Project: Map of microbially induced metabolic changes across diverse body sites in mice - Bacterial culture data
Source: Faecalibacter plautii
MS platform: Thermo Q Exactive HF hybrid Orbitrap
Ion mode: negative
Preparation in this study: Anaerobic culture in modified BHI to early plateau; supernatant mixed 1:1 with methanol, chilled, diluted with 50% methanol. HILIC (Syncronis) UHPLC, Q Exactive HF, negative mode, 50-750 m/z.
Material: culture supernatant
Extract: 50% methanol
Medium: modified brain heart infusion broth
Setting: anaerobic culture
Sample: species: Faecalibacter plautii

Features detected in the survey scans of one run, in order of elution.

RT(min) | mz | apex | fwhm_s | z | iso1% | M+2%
7.86 | 179.055 | 1.8e4 | 13 | - | - | -
7.86 | 314.134 | 1.7e4 | 6 | 1 | 15 | -
7.86 | 540.229 | 1.3e4 | 5 | - | - | -
7.86 | 523.087 | 1.0e4 | 5 | - | - | -
7.87 | 123.911 | 1.7e4 | 10 | - | - | -
7.87 | 260.103 | 1.6e4 | 3 | - | - | -
7.88 | 279.097 | 5.8e4 | 4 | 1 | 14 | -
7.88 | 159.869 | 5.2e4 | 18 | - | - | -
7.88 | 121.913 | 3.3e4 | 33 | - | - | -
7.88 | 249.807 | 2.9e4 | 17 | - | - | -
7.88 | 112.963 | 2.4e4 | 4 | - | - | -
7.90 | 415.218 | 1.7e4 | 8 | 1 | 24 | -
7.90 | 336.155 | 1.1e4 | 7 | - | - | -
7.90 | 342.165 | 1.1e4 | 4 | - | - | -
7.91 | 281.110 | 5.2e4 | 4 | 1 | 11 | -
7.92 | 331.106 | 1.1e5 | 6 | - | - | -
7.92 | 249.090 | 9.7e4 | 4 | 1 | 10 | 4
7.92 | 643.310 | 7.5e4 | 5 | 1 | 27 | -
7.92 | 665.292 | 1.1e4 | 5 | - | - | -
7.92 | 317.077 | 1.0e4 | 4 | - | - | -
7.93 | 292.129 | 4.1e4 | 5 | 1 | 11 | -
7.93 | 324.080 | 3.6e4 | 4 | - | - | -
7.93 | 356.181 | 2.7e4 | 5 | 1 | 13 | -
7.93 | 408.176 | 2.6e4 | 4 | - | - | -
7.93 | 316.113 | 2.5e4 | 4 | - | - | -
7.93 | 358.197 | 2.2e4 | 4 | - | - | -
7.93 | 273.087 | 1.6e4 | 5 | 1 | 25 | -
7.93 | 327.129 | 1.1e4 | 4 | - | - | -
7.95 | 512.270 | 8.9e4 | 5 | 1 | 25 | -
7.95 | 226.801 | 3.9e4 | 17 | - | - | -
7.95 | 468.280 | 3.7e4 | 8 | 1 | 22 | -
7.95 | 644.339 | 2.0e4 | 5 | 1 | 34 | -
7.95 | 303.166 | 1.2e4 | 6 | - | - | -
7.96 | 224.802 | 1.1e5 | 17 | - | - | -
7.96 | 134.864 | 1.0e5 | 14 | - | - | -
7.96 | 302.171 | 8.0e4 | 4 | 1 | 11 | -
7.96 | 338.132 | 5.8e4 | 4 | 1 | 14 | -
7.96 | 136.862 | 4.3e4 | 13 | - | - | -
7.96 | 98.972 | 3.5e4 | 22 | - | - | -
7.96 | 98.906 | 2.2e4 | 14 | - | - | -
7.96 | 226.799 | 2.1e4 | 17 | - | - | -
7.96 | 319.090 | 1.6e4 | 4 | - | - | -
7.96 | 228.798 | 1.5e4 | 14 | - | - | -
7.96 | 326.132 | 1.4e4 | 5 | - | - | -
7.96 | 357.213 | 1.4e4 | 5 | - | - | -
7.96 | 408.080 | 1.4e4 | 24 | - | - | -
7.96 | 715.276 | 1.2e4 | 3 | - | - | -
7.97 | 134.865 | 6.3e4 | 13 | - | - | -
7.97 | 260.103 | 3.8e4 | 3 | - | - | -
7.97 | 576.232 | 2.0e4 | 3 | - | - | -
7.97 | 146.082 | 1.3e4 | 5 | - | - | -
7.97 | 136.861 | 1.2e4 | 14 | - | - | -
7.97 | 696.391 | 1.2e4 | 11 | 1 | 38 | -
7.97 | 400.218 | 1.1e4 | 4 | - | - | -
7.99 | 242.077 | 8.3e4 | 5 | 1 | 9 | -
7.99 | 687.417 | 5.9e4 | 8 | 1 | 36 | 6
7.99 | 626.313 | 5.4e4 | 3 | - | - | -
7.99 | 314.171 | 4.9e4 | 3 | 1 | 17 | -
7.99 | 206.102 | 4.7e4 | 5 | 1 | 9 | -
7.99 | 378.176 | 3.9e4 | 3 | 1 | 20 | -
7.99 | 544.242 | 3.5e4 | 3 | - | - | -
7.99 | 285.105 | 2.5e4 | 4 | - | - | -
7.99 | 212.114 | 2.1e4 | 3 | - | - | -
7.99 | 129.103 | 1.7e4 | 3 | - | - | -
7.99 | 349.171 | 1.0e4 | 6 | - | - | -
8.00 | 344.181 | 3.4e4 | 7 | - | - | -
8.00 | 322.139 | 1.9e4 | 4 | - | - | -
8.00 | 313.114 | 1.2e4 | 3 | - | - | -
8.01 | 314.132 | 3.3e4 | 3 | - | - | -
8.01 | 672.234 | 1.6e4 | 4 | - | - | -
8.01 | 130.050 | 1.3e4 | 12 | - | - | -
8.02 | 230.063 | 5.7e4 | 4 | - | - | -
8.02 | 254.025 | 3.3e4 | 4 | - | - | -
8.02 | 158.043 | 2.8e4 | 4 | - | - | -
8.02 | 284.160 | 2.3e4 | 4 | - | - | -
8.02 | 72.009 | 2.1e4 | 3 | - | - | -
8.02 | 202.011 | 2.0e4 | 4 | - | - | -
8.02 | 386.119 | 1.9e4 | 3 | - | - | -
8.02 | 113.008 | 1.6e4 | 5 | - | - | -
8.02 | 142.981 | 1.4e4 | 23 | - | - | -
8.02 | 225.048 | 1.4e4 | 4 | - | - | -
8.02 | 617.295 | 1.1e4 | 3 | - | - | -
8.02 | 515.207 | 1.1e4 | 3 | - | - | -
8.03 | 602.281 | 7.4e4 | 9 | 1 | 35 | -
8.03 | 156.027 | 6.7e4 | 4 | - | - | -
8.03 | 343.197 | 5.8e4 | 3 | - | - | -
8.03 | 229.079 | 5.7e4 | 3 | - | - | -
8.03 | 306.093 | 5.5e4 | 32 | 1 | 11 | -
8.03 | 230.113 | 4.7e4 | 3 | - | - | -
8.03 | 290.113 | 4.1e4 | 3 | - | - | -
8.03 | 400.090 | 2.4e4 | 2 | - | - | -
8.03 | 357.213 | 2.0e4 | 3 | - | - | -
8.03 | 413.239 | 1.8e4 | 8 | 1 | 22 | -
8.03 | 342.140 | 1.8e4 | 3 | - | - | -
8.03 | 528.152 | 1.7e4 | 4 | - | - | -
8.03 | 273.051 | 1.7e4 | 3 | - | - | -
8.03 | 256.140 | 1.4e4 | 2 | - | - | -
8.03 | 352.147 | 1.3e4 | 4 | - | - | -
8.03 | 522.291 | 1.2e4 | 4 | - | - | -
8.03 | 119.975 | 1.2e4 | 5 | - | - | -
8.03 | 119.047 | 1.1e4 | 4 | - | - | -
8.03 | 357.140 | 1.1e4 | 4 | - | - | -
8.05 | 327.116 | 1.0e5 | 3 | - | - | -
8.05 | 223.083 | 9.3e4 | 4 | - | - | -
8.05 | 377.084 | 8.2e4 | 3 | 1 | 14 | 39
8.05 | 431.139 | 7.3e4 | 4 | 1 | 15 | -
8.05 | 344.192 | 7.2e4 | 3 | - | - | -
8.05 | 630.296 | 7.0e4 | 3 | 1 | 28 | -
8.05 | 397.218 | 5.4e4 | 3 | - | - | -
8.05 | 193.072 | 4.6e4 | 4 | - | - | -
8.05 | 315.166 | 4.4e4 | 3 | - | - | -
8.05 | 718.373 | 3.6e4 | 4 | 1 | 29 | -
8.05 | 271.090 | 3.3e4 | 3 | - | - | -
8.05 | 390.198 | 3.3e4 | 3 | - | - | -
8.05 | 523.087 | 3.0e4 | 4 | - | - | -
8.05 | 471.074 | 2.9e4 | 4 | - | - | -
8.05 | 290.087 | 2.5e4 | 7 | - | - | -
8.05 | 233.969 | 2.2e4 | 4 | - | - | -
8.05 | 292.139 | 2.0e4 | 41 | - | - | -
8.05 | 286.077 | 1.4e4 | 23 | - | - | -
8.05 | 469.019 | 1.4e4 | 4 | - | - | -
8.05 | 199.069 | 1.4e4 | 3 | - | - | -
8.05 | 349.097 | 1.3e4 | 3 | - | - | -
8.05 | 356.142 | 1.2e4 | 4 | - | - | -
8.05 | 393.186 | 1.2e4 | 6 | - | - | -
8.05 | 241.118 | 1.1e4 | 88 | - | - | -
8.05 | 349.100 | 1.1e4 | 3 | - | - | -
8.05 | 363.176 | 1.1e4 | 7 | - | - | -
8.06 | 559.233 | 4.9e4 | 3 | - | - | -
8.06 | 484.275 | 1.9e4 | 9 | 1 | 30 | -
8.06 | 476.150 | 1.4e4 | 4 | - | - | -
8.06 | 401.202 | 1.3e4 | 4 | - | - | -
8.07 | 292.129 | 8.4e4 | 3 | - | - | -
8.07 | 278.113 | 7.3e4 | 3 | - | - | -
8.07 | 227.103 | 6.3e4 | 4 | - | - | -
8.07 | 472.239 | 5.5e4 | 4 | - | - | -
8.07 | 548.245 | 3.6e4 | 3 | - | - | -
8.07 | 544.242 | 3.0e4 | 4 | 1 | 25 | -
8.07 | 358.158 | 3.0e4 | 3 | - | - | -
8.07 | 262.085 | 2.2e4 | 3 | - | - | -
8.07 | 265.093 | 2.0e4 | 4 | - | - | -
8.07 | 312.116 | 1.8e4 | 3 | - | - | -
8.07 | 329.131 | 1.0e4 | 3 | - | - | -
8.08 | 331.107 | 9.0e4 | 14 | - | - | -
8.08 | 303.062 | 1.6e4 | 3 | - | - | -
8.08 | 350.134 | 1.5e4 | 3 | - | - | -
8.08 | 672.333 | 1.4e4 | 13 | 1 | 35 | -
8.08 | 332.124 | 1.2e4 | 4 | - | - | -
8.08 | 208.082 | 1.1e4 | 7 | - | - | -
8.10 | 250.093 | 9.7e4 | 6 | 1 | 8 | -
8.10 | 155.873 | 7.2e4 | 5 | - | - | -
8.10 | 267.095 | 6.6e4 | 4 | - | - | -
8.10 | 439.218 | 3.7e4 | 5 | 1 | 25 | -
8.10 | 360.176 | 3.1e4 | 4 | - | - | -
8.10 | 157.871 | 3.0e4 | 3 | - | - | -
8.10 | 253.079 | 3.0e4 | 3 | - | - | -
8.10 | 364.149 | 1.2e4 | 7 | - | - | -
8.10 | 335.082 | 1.1e4 | 6 | - | - | -
8.11 | 237.087 | 9.9e4 | 5 | 1 | 11 | -
8.11 | 241.079 | 9.2e4 | 3 | - | - | -
8.11 | 330.177 | 5.2e4 | 3 | - | - | -
8.11 | 276.101 | 1.9e4 | 3 | - | - | -
8.11 | 302.134 | 1.7e4 | 3 | - | - | -
8.11 | 136.862 | 1.6e4 | 6 | - | - | -
8.11 | 688.326 | 1.3e4 | 3 | - | - | -
8.11 | 386.152 | 1.3e4 | 3 | - | - | -
8.11 | 459.244 | 1.2e4 | 5 | - | - | -
8.11 | 447.186 | 1.1e4 | 5 | - | - | -
8.11 | 320.127 | 1.1e4 | 3 | - | - | -
8.12 | 369.212 | 3.7e4 | 3 | 1 | 21 | -
8.12 | 349.160 | 2.4e4 | 12 | - | - | -
8.12 | 473.223 | 2.2e4 | 5 | 1 | 22 | -
8.12 | 327.166 | 1.9e4 | 4 | - | - | -
8.12 | 331.140 | 1.7e4 | 5 | - | - | -
8.12 | 440.249 | 1.4e4 | 5 | - | - | -
8.12 | 342.127 | 1.2e4 | 6 | - | - | -
8.12 | 344.108 | 1.1e4 | 3 | - | - | -
8.12 | 310.113 | 1.0e4 | 5 | - | - | -
8.13 | 330.165 | 8.5e4 | 3 | - | - | -
8.13 | 293.113 | 7.2e4 | 4 | - | - | -
8.13 | 174.076 | 5.8e4 | 3 | - | - | -
8.13 | 198.049 | 5.8e4 | 3 | - | - | -
8.13 | 364.161 | 2.1e4 | 4 | - | - | -
8.13 | 574.253 | 1.7e4 | 4 | - | - | -
8.13 | 300.155 | 1.4e4 | 3 | - | - | -
8.13 | 302.098 | 1.0e4 | 3 | - | - | -
8.15 | 326.132 | 1.0e5 | 3 | - | - | -
8.15 | 505.195 | 5.5e4 | 3 | - | - | -
8.15 | 279.097 | 4.7e4 | 4 | - | - | -
8.15 | 360.187 | 4.7e4 | 3 | - | - | -
8.15 | 435.198 | 4.6e4 | 3 | 1 | 20 | -
8.15 | 277.085 | 4.4e4 | 4 | - | - | -
8.15 | 332.181 | 3.0e4 | 3 | - | - | -
8.15 | 406.192 | 2.9e4 | 3 | - | - | -
8.15 | 242.125 | 2.8e4 | 3 | - | - | -
8.15 | 386.203 | 2.1e4 | 5 | - | - | -
8.15 | 191.049 | 1.8e4 | 3 | - | - | -
8.15 | 275.069 | 1.8e4 | 4 | - | - | -
8.15 | 526.213 | 1.1e4 | 4 | - | - | -
8.15 | 431.213 | 1.1e4 | 7 | - | - | -
